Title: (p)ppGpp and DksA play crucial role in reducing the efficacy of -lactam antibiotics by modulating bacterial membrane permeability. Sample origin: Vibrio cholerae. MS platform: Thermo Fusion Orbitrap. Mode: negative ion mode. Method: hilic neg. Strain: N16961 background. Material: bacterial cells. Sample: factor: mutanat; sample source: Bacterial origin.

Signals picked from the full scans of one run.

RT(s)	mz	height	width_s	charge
724	352.8677	5.1e3	319	-
726	474.8834	1.2e4	489	-
726	648.7908	5.9e3	176	-
727	278.9867	4.9e3	19	-
729	180.8399	7.4e3	21	-
729	418.3259	5.4e3	21	-
731	338.7755	5.5e3	136	-
731	125.8993	5.3e3	42	-
733	646.7934	6.8e3	226	-
734	115.0399	4.1e4	99	-
734	280.8876	7.6e3	19	-
734	134.0358	5.3e3	129	-
736	294.9032	5.0e4	734	-
738	238.8011	6.3e3	189	-
738	130.0409	5.0e3	111	-
740	296.9013	1.4e4	631	-
740	506.8886	7.9e3	58	-
740	336.9713	5.3e3	12	-
740	139.0511	5.1e3	205	-
740	169.0617	4.8e3	53	-
743	135.0310	5.4e3	109	-
745	240.7982	6.7e3	77	-
745	522.7795	5.5e3	312	-
747	564.7900	9.3e3	254	-
747	157.0516	5.5e3	14	-
749	116.9723	5.4e4	14	-
749	566.7878	7.6e3	46	-
752	506.7481	5.8e3	150	-
752	640.7202	4.8e3	23	-
754	180.8400	6.8e3	106	-
754	378.9044	5.9e3	113	-
757	129.0556	4.2e4	175	-
757	134.8945	3.1e4	97	-
759	101.0242	4.9e4	179	-
759	143.0712	3.9e4	47	-
759	112.9991	8.4e3	33	-
759	490.7741	6.4e3	26	-
761	134.0471	3.7e4	67	-
761	490.8574	1.3e4	660	-
761	664.7650	4.8e3	69	-
764	116.9723	5.4e4	18	-
764	622.7495	5.4e3	23	-
770	111.0086	5.0e3	42	-
770	157.0514	5.0e3	26	-
771	116.9723	5.3e4	11	-
771	532.8421	4.9e3	44	-
771	640.7204	4.8e3	37	-
775	248.8688	5.2e3	65	-
778	98.9667	4.9e4	28	-
778	143.0712	3.8e4	18	1
778	83.0249	3.8e4	203	-
778	176.9810	4.9e3	46	-
780	136.0515	7.9e3	131	-
780	120.0565	5.8e3	58	-
780	152.0464	5.2e3	292	-
780	372.8312	4.9e3	254	-
784	115.0399	4.5e4	64	1
786	134.0358	6.2e3	183	-
786	492.8555	5.6e3	55	-
791	127.0011	3.7e4	22	-
791	157.0869	3.6e4	44	-
791	119.0168	1.7e4	230	-
791	124.0515	5.4e3	109	-
791	138.0307	5.0e3	37	-
792	116.9723	5.5e4	28	-
794	466.8129	1.6e4	711	-
796	236.9713	6.0e3	62	-
798	404.8123	5.9e3	21	-
798	518.6984	5.5e3	116	-
800	72.0089	5.3e3	16	-
803	312.8487	4.9e3	28	-
805	142.0508	7.7e3	145	-
805	336.8880	5.1e3	87	-
807	322.8015	5.3e3	78	-
807	280.9274	5.3e3	80	-
807	380.8895	5.2e3	46	-
807	566.7695	5.0e3	148	-
809	482.8443	9.3e3	23	-
810	116.9723	5.2e4	9	-
810	153.0304	7.5e3	20	-
814	127.0011	4.1e4	79	-
814	143.0712	3.8e4	46	-
814	113.0606	5.7e3	375	-
814	416.8413	5.0e3	71	-
814	270.2158	4.8e3	76	-
817	115.0399	3.9e4	19	-
817	306.8353	5.0e3	123	-
817	125.9000	4.9e3	57	-
817	354.8201	4.8e3	79	-
819	115.0763	2.3e4	19	-
819	588.7511	4.9e3	62	-
821	157.9941	5.4e4	116	-
821	624.7463	5.0e3	46	-
824	173.1182	5.9e3	148	-
824	135.0310	4.8e3	48	-
826	98.9667	5.0e4	18	-
826	191.1077	5.4e3	46	-
826	582.7354	5.2e3	21	-
828	110.0246	8.7e3	175	-
828	141.0555	5.4e3	28	-
